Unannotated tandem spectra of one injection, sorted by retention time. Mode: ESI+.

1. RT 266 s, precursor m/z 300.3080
{"mz": [103.075,107.084,109.103,131.107,184.863,97.098,111.893,180.870,95.086,121.100,99.082,93.071,152.025,154.090,123.119,133.100,111.079,125.131,113.057,117.092,256.927,125.093,125.980,140.066,227.059,190.876,153.126,221.097],
 "intensity": [1.00,0.50,0.38,0.37,0.30,0.27,0.26,0.26,0.24,0.23,0.22,0.19,0.18,0.18,0.18,0.17,0.17,0.17,0.16,0.16,0.15,0.14,0.14,0.14,0.14,0.14,0.13,0.13]}

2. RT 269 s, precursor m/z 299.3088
{"mz": [103.075,117.090,107.086,95.085,109.101,97.067,149.134,97.109,118.094,262.933,135.121,183.913,181.027,121.101,145.122,154.938,243.019,97.979,204.884,205.048,111.118,182.061,229.112,257.144,224.873,234.912,236.911,239.043],
 "intensity": [1.00,0.81,0.73,0.59,0.37,0.31,0.30,0.24,0.21,0.20,0.19,0.19,0.17,0.17,0.17,0.17,0.17,0.15,0.15,0.15,0.15,0.15,0.14,0.14,0.12,0.12,0.12,0.12]}

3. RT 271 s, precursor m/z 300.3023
{"mz": [103.076,117.090,97.100,121.098,95.085,135.121,136.968,214.914,132.111,123.113,206.934,179.052,97.973,103.094,167.910,164.950,216.917,133.103,139.110,152.933,154.960,213.220,97.063,104.081,133.929,153.041,143.883,151.005],
 "intensity": [1.00,0.87,0.37,0.31,0.29,0.19,0.19,0.19,0.18,0.18,0.17,0.17,0.16,0.16,0.16,0.15,0.15,0.14,0.14,0.14,0.14,0.14,0.14,0.13,0.13,0.13,0.13,0.13]}

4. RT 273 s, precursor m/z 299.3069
{"mz": [103.075,95.084,121.099,117.092,109.098,229.038,101.060,114.062,93.074,136.115,266.255,97.064,140.065,215.198,220.885,160.147,202.846,96.091,116.968,177.165,182.946,277.154,121.065,156.983,159.131,242.246,257.070,139.111],
 "intensity": [1.00,0.44,0.25,0.25,0.20,0.20,0.19,0.17,0.16,0.16,0.16,0.15,0.15,0.15,0.14,0.14,0.14,0.13,0.13,0.13,0.13,0.13,0.13,0.12,0.12,0.12,0.12,0.12]}

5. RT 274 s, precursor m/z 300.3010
{"mz": [103.073,131.106,125.098,101.060,95.085,93.072,118.097,163.150,238.908,117.091,202.875,112.120,194.945,122.103,112.995,174.053,137.092,147.030,101.096,109.101,171.005,111.117,115.073,121.104,131.973,160.139,220.914,135.118],
 "intensity": [1.00,0.50,0.48,0.38,0.37,0.32,0.31,0.29,0.29,0.28,0.28,0.27,0.27,0.26,0.25,0.25,0.24,0.24,0.23,0.23,0.23,0.22,0.22,0.22,0.22,0.22,0.22,0.21]}

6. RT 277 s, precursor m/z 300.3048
{"mz": [117.091,103.076,107.086,109.104,93.069,95.083,163.151,97.105,134.936,203.833,220.884,137.118,180.887,260.150,115.075,121.099,227.058,131.107,132.111,191.187,101.946,110.105,215.905,202.870,236.059,126.100,105.072,145.119],
 "intensity": [1.00,0.48,0.38,0.36,0.22,0.22,0.18,0.18,0.18,0.18,0.18,0.17,0.17,0.16,0.15,0.15,0.15,0.15,0.15,0.15,0.14,0.14,0.14,0.14,0.13,0.13,0.12,0.12]}

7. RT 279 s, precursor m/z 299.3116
{"mz": [103.075,95.085,117.092,97.064,149.131,107.084,135.118,111.079,121.099,136.923,123.119,104.079,179.910,239.133,214.910,118.940,131.107,224.902,155.975,157.120,160.096,181.942,202.875,205.881,115.074,173.152,184.955,125.090],
 "intensity": [1.00,0.88,0.72,0.65,0.59,0.46,0.44,0.38,0.32,0.30,0.27,0.23,0.23,0.22,0.20,0.20,0.20,0.20,0.17,0.17,0.17,0.16,0.16,0.16,0.15,0.15,0.15,0.14]}

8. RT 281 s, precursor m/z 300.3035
{"mz": [117.091,103.076,139.111,121.101,95.085,93.070,135.115,131.106,91.055,97.100,246.923,166.942,112.991,185.151,117.960,131.001,166.909,96.087,123.893,112.062,151.946,180.882,147.115,215.202,109.100,153.004,172.873,107.088],
 "intensity": [1.00,0.65,0.65,0.50,0.47,0.42,0.41,0.41,0.35,0.35,0.30,0.27,0.25,0.25,0.24,0.24,0.24,0.24,0.24,0.23,0.22,0.22,0.22,0.21,0.20,0.19,0.19,0.18]}

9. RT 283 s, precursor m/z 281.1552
{"mz": [147.092,149.023,169.919,156.900,182.909,91.054,267.925,186.879,132.066,205.924,236.904,239.084,247.075,207.034,193.927,163.892,195.928,156.946,159.093,121.025,148.091,236.142,242.953,168.925,237.882,107.085,175.177,261.030],
 "intensity": [1.00,0.42,0.27,0.21,0.19,0.19,0.18,0.18,0.17,0.17,0.16,0.16,0.15,0.15,0.14,0.13,0.13,0.12,0.12,0.12,0.11,0.11,0.11,0.09,0.09,0.08,0.06,0.06]}

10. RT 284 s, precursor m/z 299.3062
{"mz": [117.090,103.075,159.140,107.086,93.071,135.116,121.101,187.171,97.065,97.102,89.060,97.992,109.101,111.082,283.057,131.975,274.183,165.164,120.910,125.034,149.941,107.106,223.888,193.194,124.079,184.088,123.114,145.124],
 "intensity": [1.00,0.87,0.53,0.51,0.42,0.40,0.36,0.31,0.28,0.25,0.23,0.23,0.23,0.21,0.20,0.20,0.20,0.19,0.18,0.18,0.18,0.18,0.18,0.17,0.17,0.17,0.16,0.16]}

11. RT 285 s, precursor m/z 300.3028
{"mz": [117.090,103.074,97.102,107.085,121.099,93.069,131.106,109.100,104.080,135.119,139.112,178.874,153.128,108.981,118.036,177.164,113.060,220.016,125.097,167.144,181.157,208.955,158.984,97.064,135.080,149.129,132.939,265.254],
 "intensity": [1.00,0.84,0.72,0.60,0.35,0.29,0.28,0.27,0.24,0.24,0.24,0.21,0.19,0.18,0.18,0.18,0.18,0.16,0.15,0.15,0.15,0.15,0.14,0.14,0.13,0.13,0.12,0.12]}

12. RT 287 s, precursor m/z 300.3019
{"mz": [117.090,103.076,121.101,107.085,95.085,131.107,161.893,198.931,125.132,128.050,136.074,153.161,159.135,166.944,133.103,154.028,205.197,91.056,93.071,126.098,214.982,226.968,242.094,196.979,226.890,103.101,109.096,113.060],
 "intensity": [1.00,0.83,0.56,0.38,0.36,0.29,0.26,0.18,0.17,0.16,0.16,0.16,0.15,0.14,0.14,0.14,0.14,0.13,0.13,0.12,0.12,0.12,0.12,0.12,0.12,0.11,0.11,0.11]}

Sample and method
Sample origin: Tinospora crispa
Acquired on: maXis
Preparation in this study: Stems macerated in dichloromethane for 72 h or boiled in water for 10 min then lyophilised; UHPLC-ESI-QTOF (maXis) MS/MS, positive mode.
Sample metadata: material: stem extract; method: maXis QTOF, LC-MS/MS
Data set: Tinospora crispa stem
